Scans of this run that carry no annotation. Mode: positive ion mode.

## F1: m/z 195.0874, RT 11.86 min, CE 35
• {110.093, 1}
• {138.103, 100}
• {149.194, 3}
• {154.037, 5}
• {177.207, 1}

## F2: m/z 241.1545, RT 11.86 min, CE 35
• {84.108, 27}
• {98.108, 4}
• {128.100, 29}
• {152.121, 1}
• {158.207, 2}
• {168.120, 5}
• {194.969, 3}
• {196.117, 100}
• {205.162, 1}
• {213.254, 6}
• {223.137, 3}

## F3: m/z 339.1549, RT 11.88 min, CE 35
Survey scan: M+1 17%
• {160.085, 100}
• {177.175, 66}
• {201.171, 2}
• {202.202, 3}
• {219.016, 2}
• {226.219, 1}
• {292.123, 2}
• {303.156, 2}
• {304.232, 1}
• {322.058, 57}

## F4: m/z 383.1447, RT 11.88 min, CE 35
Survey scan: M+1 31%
• {204.049, 33}
• {221.113, 100}
• {263.142, 3}
• {314.061, 4}
• {315.005, 7}
• {365.139, 2}
• {366.231, 3}

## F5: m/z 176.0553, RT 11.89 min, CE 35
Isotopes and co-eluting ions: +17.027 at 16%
• {130.128, 18}
• {134.939, 2}
• {157.986, 100}

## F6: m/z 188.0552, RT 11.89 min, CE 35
• {170.056, 100}

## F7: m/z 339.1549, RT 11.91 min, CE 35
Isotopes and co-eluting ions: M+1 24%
• {160.115, 100}
• {177.103, 68}
• {201.181, 2}
• {202.222, 2}
• {219.194, 2}
• {226.237, 1}
• {292.247, 2}
• {303.275, 2}
• {304.236, 2}
• {310.181, 2}
• {321.054, 4}
• {322.175, 54}

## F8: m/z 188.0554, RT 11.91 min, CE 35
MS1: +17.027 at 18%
• {170.035, 100}

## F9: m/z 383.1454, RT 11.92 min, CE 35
• {204.164, 32}
• {221.074, 100}
• {245.231, 1}
• {263.139, 2}
• {314.040, 4}
• {315.015, 10}
• {365.038, 2}
• {366.105, 1}

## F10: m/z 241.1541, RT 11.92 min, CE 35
• {126.101, 2}
• {144.135, 17}
• {168.116, 5}
• {194.942, 3}
• {196.079, 100}
• {213.236, 6}
• {223.169, 3}

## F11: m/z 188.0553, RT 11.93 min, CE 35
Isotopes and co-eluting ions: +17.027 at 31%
• {170.089, 100}

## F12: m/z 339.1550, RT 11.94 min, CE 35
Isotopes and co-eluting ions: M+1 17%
• {160.105, 100}
• {177.065, 66}
• {201.172, 2}
• {202.059, 2}
• {219.161, 2}
• {226.095, 1}
• {274.145, 1}
• {286.229, 1}
• {292.074, 3}
• {303.136, 2}
• {304.163, 2}
• {322.092, 64}

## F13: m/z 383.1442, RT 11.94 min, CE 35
• {204.108, 30}
• {221.040, 100}
• {263.129, 2}
• {314.004, 2}
• {315.022, 9}
• {365.128, 2}
• {366.139, 1}

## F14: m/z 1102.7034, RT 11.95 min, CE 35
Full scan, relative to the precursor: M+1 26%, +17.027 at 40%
• {339.271, 4}
• {357.337, 3}
• {391.176, 2}
• {485.232, 20}
• {486.233, 17}
• {487.202, 6}
• {504.485, 3}
• {505.394, 3}
• {514.410, 4}
• {536.292, 4}
• {598.245, 2}
• {599.249, 2}
• {607.359, 5}
• {608.387, 11}
• {638.425, 5}
• {647.174, 16}
• {648.284, 33}
• {665.260, 84}
• {666.362, 100}
• {745.241, 4}
• {746.306, 6}
• {834.730, 2}
• {873.487, 3}
• {874.353, 2}
• {875.184, 3}
• {876.275, 4}
• {892.424, 10}
• {893.402, 7}
• {923.422, 3}
• {971.311, 8}
• {989.450, 7}
• {1043.520, 3}
• {1044.356, 32}
• {1045.054, 2}
• {1074.386, 6}
• {1084.519, 42}

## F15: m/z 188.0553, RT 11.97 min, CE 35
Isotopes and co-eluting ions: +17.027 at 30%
• {170.038, 100}

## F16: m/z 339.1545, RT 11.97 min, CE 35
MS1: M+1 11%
• {160.128, 100}
• {177.158, 65}
• {201.099, 2}
• {202.182, 2}
• {219.060, 1}
• {226.209, 2}
• {285.239, 1}
• {291.992, 1}
• {303.108, 2}
• {304.209, 2}
• {321.282, 5}
• {322.141, 53}

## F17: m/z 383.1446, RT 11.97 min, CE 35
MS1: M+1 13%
• {204.109, 31}
• {221.164, 100}
• {245.207, 1}
• {263.129, 3}
• {314.152, 2}
• {315.089, 5}
• {365.129, 1}
• {366.081, 2}

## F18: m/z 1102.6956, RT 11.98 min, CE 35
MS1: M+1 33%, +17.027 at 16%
• {339.282, 8}
• {391.382, 3}
• {392.351, 3}
• {485.277, 12}
• {486.259, 15}
• {487.254, 5}
• {504.199, 4}
• {505.307, 5}
• {514.229, 4}
• {536.094, 2}
• {537.244, 2}
• {598.133, 4}
• {599.263, 5}
• {607.484, 6}
• {608.301, 12}
• {633.394, 4}
• {638.297, 2}
• {647.323, 21}
• {648.385, 29}
• {665.222, 63}
• {666.253, 100}
• {667.086, 2}
• {712.149, 2}
• {746.133, 2}
• {834.184, 3}
• {835.657, 3}
• {859.847, 3}
• {874.578, 2}
• {892.393, 12}
• {893.339, 4}
• {971.492, 4}
• {989.430, 8}
• {1043.603, 7}
• {1044.491, 27}
• {1074.342, 3}
• {1084.432, 41}

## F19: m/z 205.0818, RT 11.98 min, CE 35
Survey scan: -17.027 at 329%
• {87.044, 6}
• {97.077, 10}
• {118.141, 3}
• {121.113, 4}
• {122.079, 2}
• {122.932, 5}
• {126.979, 2}
• {136.952, 2}
• {139.121, 5}
• {149.107, 12}
• {150.947, 5}
• {160.206, 1}
• {161.037, 16}
• {163.095, 64}
• {164.027, 77}
• {168.039, 5}
• {169.164, 13}
• {173.050, 1}
• {174.968, 10}
• {176.062, 3}
• {177.092, 63}
• {178.047, 4}
• {181.866, 37}
• {182.809, 4}
• {187.139, 100}
• {188.107, 21}
• {189.882, 9}
• {191.815, 4}
• {195.784, 30}

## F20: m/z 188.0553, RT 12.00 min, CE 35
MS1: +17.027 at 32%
• {170.022, 100}

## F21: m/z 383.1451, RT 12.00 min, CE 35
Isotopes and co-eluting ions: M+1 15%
• {162.175, 1}
• {204.104, 40}
• {221.073, 100}
• {245.081, 2}
• {263.141, 5}
• {314.021, 2}
• {315.019, 5}
• {365.046, 2}
• {366.204, 4}

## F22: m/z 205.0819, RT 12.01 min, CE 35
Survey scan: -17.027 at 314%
• {82.048, 2}
• {87.076, 12}
• {95.944, 2}
• {105.110, 1}
• {120.113, 7}
• {121.112, 8}
• {127.137, 7}
• {131.076, 3}
• {135.162, 10}
• {139.095, 2}
• {145.161, 19}
• {147.167, 3}
• {149.148, 17}
• {150.877, 7}
• {157.164, 8}
• {159.207, 35}
• {163.150, 78}
• {164.114, 65}
• {167.025, 3}
• {169.137, 11}
• {170.135, 3}
• {174.062, 2}
• {177.147, 69}
• {179.111, 8}
• {181.148, 3}
• {182.013, 15}
• {187.133, 100}
• {188.109, 11}
• {189.206, 4}
• {190.141, 14}
• {191.944, 2}
• {193.112, 3}
• {194.802, 1}

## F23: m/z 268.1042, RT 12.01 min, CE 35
• {136.078, 100}
• {240.024, 1}

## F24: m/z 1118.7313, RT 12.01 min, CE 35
• {576.446, 9}
• {664.668, 20}
• {1100.878, 100}

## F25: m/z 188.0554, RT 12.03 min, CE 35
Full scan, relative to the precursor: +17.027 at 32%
• {169.985, 100}

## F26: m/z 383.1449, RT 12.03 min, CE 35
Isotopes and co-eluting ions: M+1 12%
• {162.135, 1}
• {204.134, 47}
• {221.082, 100}
• {245.118, 4}
• {263.136, 6}
• {315.183, 2}
• {347.111, 2}
• {365.160, 2}
• {366.217, 5}

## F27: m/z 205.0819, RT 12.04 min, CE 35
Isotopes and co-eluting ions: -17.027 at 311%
• {87.117, 5}
• {97.076, 2}
• {102.123, 7}
• {113.925, 8}
• {121.125, 8}
• {123.064, 1}
• {127.170, 7}
• {135.136, 13}
• {141.088, 3}
• {142.183, 3}
• {146.061, 2}
• {149.173, 2}
• {151.085, 6}
• {159.029, 33}
• {159.898, 4}
• {161.153, 42}
• {162.128, 20}
• {163.091, 100}
• {164.194, 86}
• {165.931, 2}
• {169.107, 20}
• {170.163, 5}
• {172.979, 2}
• {177.014, 60}
• {178.933, 1}
• {184.192, 19}
• {187.107, 88}
• {188.161, 31}
• {189.978, 11}
• {196.213, 3}

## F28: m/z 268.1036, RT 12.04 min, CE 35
• {136.066, 100}

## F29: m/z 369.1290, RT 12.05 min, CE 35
• {142.132, 9}
• {156.986, 13}
• {161.208, 2}
• {165.074, 10}
• {182.170, 100}
• {186.233, 7}
• {189.177, 5}
• {206.172, 4}
• {207.253, 3}
• {223.236, 11}
• {225.029, 2}
• {235.233, 15}
• {249.000, 4}
• {261.060, 5}
• {277.268, 3}
• {278.797, 7}
• {284.121, 3}
• {295.148, 28}
• {309.944, 4}
• {311.199, 6}
• {313.288, 2}
• {323.106, 11}
• {325.058, 24}
• {327.181, 26}
• {328.083, 33}
• {345.353, 12}
• {348.855, 12}
• {351.191, 75}
• {360.104, 11}

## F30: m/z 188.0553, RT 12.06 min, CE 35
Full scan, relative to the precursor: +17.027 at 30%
• {170.055, 100}

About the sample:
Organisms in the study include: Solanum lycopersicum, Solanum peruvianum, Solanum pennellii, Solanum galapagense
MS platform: LTQ-FT (Thermo Fisher Scientific)
Sample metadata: tissue: fruit; cultivar: LA0372; organism: Solanum peruvianum
Study: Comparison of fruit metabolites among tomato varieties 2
